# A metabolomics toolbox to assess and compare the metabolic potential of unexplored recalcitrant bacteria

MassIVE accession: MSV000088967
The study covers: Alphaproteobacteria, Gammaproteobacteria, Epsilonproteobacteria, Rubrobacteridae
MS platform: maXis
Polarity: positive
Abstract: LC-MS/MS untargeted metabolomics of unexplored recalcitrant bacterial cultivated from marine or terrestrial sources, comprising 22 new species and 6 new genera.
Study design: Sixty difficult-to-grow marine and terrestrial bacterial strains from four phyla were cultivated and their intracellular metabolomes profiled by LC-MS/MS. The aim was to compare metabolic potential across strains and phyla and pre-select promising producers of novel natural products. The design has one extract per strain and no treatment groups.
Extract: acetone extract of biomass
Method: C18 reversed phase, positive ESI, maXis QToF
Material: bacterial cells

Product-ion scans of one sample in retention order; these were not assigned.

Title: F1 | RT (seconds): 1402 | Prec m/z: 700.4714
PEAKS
700.472  1000
226.951  189
90.977  165
362.926  114
158.964  50
430.913  47
294.938  43

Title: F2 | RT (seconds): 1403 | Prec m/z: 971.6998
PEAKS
971.698  1000
430.915  41
90.977  33

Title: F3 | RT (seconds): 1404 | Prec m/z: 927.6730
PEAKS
927.673  1000

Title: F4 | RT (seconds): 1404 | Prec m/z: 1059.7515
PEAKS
1059.751  1000
777.493  43

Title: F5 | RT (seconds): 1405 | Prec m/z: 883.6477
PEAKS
883.648  1000

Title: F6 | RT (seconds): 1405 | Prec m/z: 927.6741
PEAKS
927.674  1000

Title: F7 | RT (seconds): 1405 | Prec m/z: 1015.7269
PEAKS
1015.726  1000
226.950  52

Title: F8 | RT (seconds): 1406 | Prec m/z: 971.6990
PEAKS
971.700  1000
430.913  64
226.952  55

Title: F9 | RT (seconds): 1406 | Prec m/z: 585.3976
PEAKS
585.397  1000

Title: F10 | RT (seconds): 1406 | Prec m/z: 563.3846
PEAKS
563.384  1000
226.952  342
561.397  242
90.977  130
362.927  38

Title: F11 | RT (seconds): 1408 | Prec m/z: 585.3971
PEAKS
585.397  1000

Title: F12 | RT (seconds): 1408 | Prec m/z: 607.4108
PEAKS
607.410  1000
605.422  149
265.963  76
226.951  50

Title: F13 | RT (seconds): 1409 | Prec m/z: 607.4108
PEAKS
607.410  1000
605.424  66
265.963  45
226.952  23
227.201  22

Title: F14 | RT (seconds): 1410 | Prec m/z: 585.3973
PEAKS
585.398  1000

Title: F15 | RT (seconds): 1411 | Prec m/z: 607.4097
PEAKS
607.410  1000
605.423  52
265.963  32
227.200  19
226.952  18
309.279  16

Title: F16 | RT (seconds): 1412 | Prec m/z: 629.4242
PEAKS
629.424  1000
227.202  25

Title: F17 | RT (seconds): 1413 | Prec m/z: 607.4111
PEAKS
607.412  1000
605.424  76
355.071  41
265.963  37
226.952  21
129.988  19
227.201  18

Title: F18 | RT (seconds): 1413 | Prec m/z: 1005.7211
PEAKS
1005.722  1000

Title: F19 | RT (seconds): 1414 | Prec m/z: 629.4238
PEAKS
629.424  1000
227.200  33
309.279  18

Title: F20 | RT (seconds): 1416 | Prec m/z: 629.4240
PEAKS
629.423  1000
227.200  47
309.280  19

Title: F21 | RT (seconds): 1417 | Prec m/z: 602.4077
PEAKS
602.408  1000
265.963  52
179.002  49

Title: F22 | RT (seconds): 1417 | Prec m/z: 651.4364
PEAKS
651.436  1000
649.452  63
309.278  28

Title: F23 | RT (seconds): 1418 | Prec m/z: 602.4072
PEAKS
602.407  1000
179.001  81
265.963  71

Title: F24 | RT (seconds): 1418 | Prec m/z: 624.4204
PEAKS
624.420  1000
622.028  95

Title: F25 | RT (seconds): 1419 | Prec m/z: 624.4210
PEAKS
624.420  1000
622.027  68

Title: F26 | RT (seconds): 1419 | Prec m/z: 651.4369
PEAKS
651.436  1000
649.445  84
227.200  45

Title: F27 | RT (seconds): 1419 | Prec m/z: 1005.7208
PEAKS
1005.720  1000

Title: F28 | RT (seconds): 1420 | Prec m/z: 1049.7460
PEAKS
1049.745  1000

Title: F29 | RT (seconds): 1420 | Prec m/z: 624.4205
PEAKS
624.421  1000
622.029  53

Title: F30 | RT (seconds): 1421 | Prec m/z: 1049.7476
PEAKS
1049.746  1000

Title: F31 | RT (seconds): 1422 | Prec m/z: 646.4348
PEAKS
646.435  1000
307.263  22

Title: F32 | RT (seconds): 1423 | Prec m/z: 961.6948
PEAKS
961.695  1000

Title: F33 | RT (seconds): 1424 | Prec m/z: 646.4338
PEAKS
646.434  1000
307.262  18

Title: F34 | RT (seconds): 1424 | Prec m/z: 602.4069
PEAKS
602.408  1000
179.002  28
537.394  26

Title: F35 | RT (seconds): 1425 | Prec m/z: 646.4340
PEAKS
646.434  1000

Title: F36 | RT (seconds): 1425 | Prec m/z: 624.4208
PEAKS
624.421  1000
622.029  25

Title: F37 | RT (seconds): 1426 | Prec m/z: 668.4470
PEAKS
668.447  1000
602.906  29

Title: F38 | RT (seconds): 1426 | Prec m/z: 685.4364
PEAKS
685.436  1000

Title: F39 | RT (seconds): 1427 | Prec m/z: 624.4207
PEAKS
624.421  1000
622.027  23

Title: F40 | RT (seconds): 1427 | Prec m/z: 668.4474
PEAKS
668.447  1000
307.265  24

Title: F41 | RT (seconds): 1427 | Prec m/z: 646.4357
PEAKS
646.434  1000

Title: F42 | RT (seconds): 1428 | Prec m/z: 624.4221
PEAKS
624.421  1000
622.027  27

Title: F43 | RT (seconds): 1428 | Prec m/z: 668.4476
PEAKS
668.448  1000
307.263  27

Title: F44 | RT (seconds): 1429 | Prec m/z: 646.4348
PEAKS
646.435  1000

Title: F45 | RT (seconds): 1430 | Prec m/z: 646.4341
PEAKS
646.434  1000
309.279  14

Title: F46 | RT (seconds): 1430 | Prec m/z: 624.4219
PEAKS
624.421  1000
622.028  30

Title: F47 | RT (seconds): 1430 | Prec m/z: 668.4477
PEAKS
668.447  1000
307.264  24

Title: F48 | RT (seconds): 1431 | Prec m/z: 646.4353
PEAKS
646.432  1000
309.278  10

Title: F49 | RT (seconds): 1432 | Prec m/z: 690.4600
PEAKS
690.460  1000
656.949  49
656.446  39
688.445  36
624.421  32

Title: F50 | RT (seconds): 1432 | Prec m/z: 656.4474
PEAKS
656.446  1000
624.418  81
624.921  68

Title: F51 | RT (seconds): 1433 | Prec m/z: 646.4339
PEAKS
646.434  1000
309.278  10

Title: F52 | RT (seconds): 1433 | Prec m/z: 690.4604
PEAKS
690.461  1000
656.446  48
307.262  35
309.279  27
656.948  27

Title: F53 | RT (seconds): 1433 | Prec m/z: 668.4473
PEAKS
668.446  1000

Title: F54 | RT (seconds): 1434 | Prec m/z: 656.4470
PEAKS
656.446  1000
624.423  66
624.925  43

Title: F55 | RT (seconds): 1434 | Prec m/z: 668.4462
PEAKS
668.448  1000
305.249  12
309.280  12

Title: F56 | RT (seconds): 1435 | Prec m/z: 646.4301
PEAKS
646.434  1000
309.278  18

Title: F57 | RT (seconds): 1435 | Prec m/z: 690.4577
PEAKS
690.461  1000
307.265  35

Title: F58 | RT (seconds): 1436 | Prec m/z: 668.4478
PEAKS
668.447  1000
305.249  16
309.280  11

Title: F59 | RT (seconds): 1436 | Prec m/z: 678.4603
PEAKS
678.460  1000
646.433  123
646.935  85
676.436  56
676.942  47

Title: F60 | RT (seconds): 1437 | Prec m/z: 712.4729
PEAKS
712.474  1000
678.461  82

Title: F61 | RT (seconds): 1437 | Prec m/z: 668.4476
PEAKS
668.447  1000
309.280  17

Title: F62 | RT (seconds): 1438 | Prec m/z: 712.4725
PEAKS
712.474  1000
678.459  55
307.265  49

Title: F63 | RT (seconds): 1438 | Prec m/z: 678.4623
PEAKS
678.460  1000
646.936  110
646.433  87
676.436  73
676.941  52

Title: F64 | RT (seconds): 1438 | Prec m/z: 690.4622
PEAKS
690.460  1000
690.962  734

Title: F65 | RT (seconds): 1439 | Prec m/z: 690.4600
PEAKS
690.460  1000
309.280  20

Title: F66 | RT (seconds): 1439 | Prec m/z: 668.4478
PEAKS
668.447  1000
309.280  18

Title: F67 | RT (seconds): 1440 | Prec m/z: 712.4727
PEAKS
712.474  1000
307.263  43

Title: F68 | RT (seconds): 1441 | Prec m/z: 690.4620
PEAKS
690.461  1000
309.279  21

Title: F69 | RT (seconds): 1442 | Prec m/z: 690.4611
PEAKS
690.460  1000
309.280  15

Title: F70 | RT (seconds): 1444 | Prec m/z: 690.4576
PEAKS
690.461  1000
309.279  37
305.249  20

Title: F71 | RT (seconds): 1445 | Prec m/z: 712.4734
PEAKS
712.473  1000

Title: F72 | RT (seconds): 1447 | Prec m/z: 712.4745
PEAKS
712.473  1000
305.247  28

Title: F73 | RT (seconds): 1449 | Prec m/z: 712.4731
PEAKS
712.474  1000
309.279  42

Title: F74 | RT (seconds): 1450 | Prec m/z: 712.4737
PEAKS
712.475  1000
309.279  42
